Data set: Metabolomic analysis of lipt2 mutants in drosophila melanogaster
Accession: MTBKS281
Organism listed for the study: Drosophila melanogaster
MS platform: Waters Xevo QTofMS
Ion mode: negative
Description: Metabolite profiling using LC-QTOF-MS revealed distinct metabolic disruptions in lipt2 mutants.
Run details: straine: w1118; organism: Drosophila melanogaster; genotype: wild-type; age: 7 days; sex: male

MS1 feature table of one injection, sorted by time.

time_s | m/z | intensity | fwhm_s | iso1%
46 | 145.061 | 5.6e2 | 5 | 10
46 | 214.048 | 5.1e2 | 5 | -
46 | 249.022 | 1.5e2 | 3 | -
46 | 394.116 | 7.7e1 | 4 | -
46 | 339.063 | 7.6e1 | 3 | -
46 | 381.113 | 5.8e1 | 3 | -
46 | 284.100 | 5.4e1 | 5 | -
46 | 127.051 | 4.3e1 | 4 | -
47 | 304.072 | 3.2e2 | 4 | -
47 | 325.125 | 2.2e2 | 4 | -
47 | 268.105 | 1.6e2 | 5 | 23
47 | 118.050 | 9.6e1 | 5 | -
47 | 149.046 | 5.8e1 | 4 | -
47 | 286.978 | 4.7e1 | 4 | -
47 | 334.124 | 3.9e1 | 4 | -
47 | 179.054 | 1.8e3 | 4 | 9
47 | 215.033 | 6.2e2 | 5 | 10
47 | 89.024 | 4.3e2 | 4 | 6
47 | 101.024 | 4.0e2 | 5 | -
47 | 71.014 | 3.5e2 | 4 | 5
47 | 113.024 | 2.6e2 | 4 | 9
47 | 239.078 | 2.1e2 | 4 | -
47 | 119.034 | 1.9e2 | 4 | -
47 | 143.033 | 1.9e2 | 6 | -
47 | 268.101 | 1.8e2 | 5 | 21
47 | 181.064 | 7.5e1 | 4 | -
47 | 359.120 | 7.1e1 | 4 | -
47 | 298.117 | 7.0e1 | 4 | -
48 | 344.101 | 2.0e2 | 5 | -
48 | 225.060 | 6.6e1 | 6 | -
49 | 376.102 | 2.4e3 | 4 | -
49 | 753.211 | 2.1e2 | 3 | -
49 | 506.162 | 6.6e1 | 4 | -
50 | 718.220 | 8.2e2 | 3 | 31
50 | 341.109 | 5.4e2 | 4 | -
50 | 161.045 | 3.1e2 | 6 | -
50 | 466.124 | 1.3e2 | 4 | 19
50 | 387.113 | 5.4e1 | 5 | -
51 | 114.055 | 7.4e2 | 4 | 7
51 | 456.173 | 1.8e2 | 3 | -
51 | 880.274 | 1.2e2 | 4 | -
52 | 618.227 | 1.6e2 | 3 | -
52 | 644.178 | 1.2e2 | 3 | -
52 | 780.282 | 8.8e1 | 4 | -
52 | 482.123 | 6.7e1 | 4 | -
52 | 297.122 | 5.1e1 | 4 | -
52 | 563.187 | 2.9e2 | 3 | 24
52 | 503.164 | 2.8e2 | 3 | -
52 | 665.214 | 2.8e2 | 4 | 32
52 | 140.012 | 2.7e2 | 6 | -
52 | 539.141 | 2.1e2 | 4 | 20
52 | 242.080 | 1.9e2 | 6 | -
52 | 168.043 | 1.8e2 | 6 | 6
52 | 725.241 | 1.3e2 | 4 | 29
52 | 549.170 | 8.5e1 | 4 | -
52 | 746.249 | 6.5e1 | 3 | -
52 | 806.240 | 6.1e1 | 3 | -
52 | 827.266 | 5.3e1 | 3 | -
53 | 701.190 | 8.7e1 | 4 | 37
53 | 711.223 | 5.0e1 | 3 | -
53 | 78.959 | 4.8e1 | 8 | -
54 | 201.026 | 6.4e1 | 17 | -
56 | 116.072 | 7.6e1 | 4 | -
59 | 142.976 | 5.3e1 | 8 | -
60 | 152.083 | 2.7e2 | 4 | 11
60 | 127.000 | 4.2e1 | 26 | -
66 | 142.973 | 5.1e1 | 5 | -
68 | 148.043 | 6.1e1 | 4 | -
68 | 142.975 | 6.2e1 | 4 | -
70 | 156.990 | 2.4e2 | 62 | -
89 | 168.042 | 1.3e2 | 4 | -
89 | 242.079 | 1.2e2 | 4 | -
89 | 218.036 | 3.9e1 | 3 | -
89 | 217.007 | 5.9e1 | 9 | -
92 | 140.011 | 1.5e2 | 5 | -
98 | 180.064 | 8.6e1 | 12 | -
98 | 217.002 | 8.3e1 | 15 | -
99 | 142.974 | 6.6e1 | 42 | -
99 | 127.002 | 4.1e1 | 25 | -
103 | 141.016 | 1.4e2 | 62 | 8
105 | 217.003 | 5.5e1 | 9 | -
108 | 130.086 | 9.8e1 | 8 | -
115 | 128.034 | 1.8e2 | 12 | 7
115 | 331.054 | 1.1e2 | 10 | 11
115 | 146.044 | 1.4e3 | 12 | 8
115 | 333.057 | 9.3e1 | 10 | -
115 | 102.055 | 5.9e1 | 13 | 5
116 | 132.031 | 6.0e1 | 5 | -
118 | 315.077 | 4.3e1 | 4 | -
120 | 132.028 | 6.2e1 | 10 | -
138 | 142.974 | 6.8e1 | 33 | -
138 | 217.002 | 6.0e1 | 41 | -
148 | 196.056 | 4.7e1 | 6 | -
158 | 195.049 | 9.3e2 | 8 | 10
159 | 193.034 | 2.3e2 | 7 | -
159 | 390.899 | 1.0e2 | 3 | -
159 | 399.097 | 1.0e2 | 3 | -
159 | 397.080 | 4.1e1 | 3 | -
159 | 96.969 | 1.8e3 | 6 | 1
159 | 194.945 | 1.1e3 | 4 | -
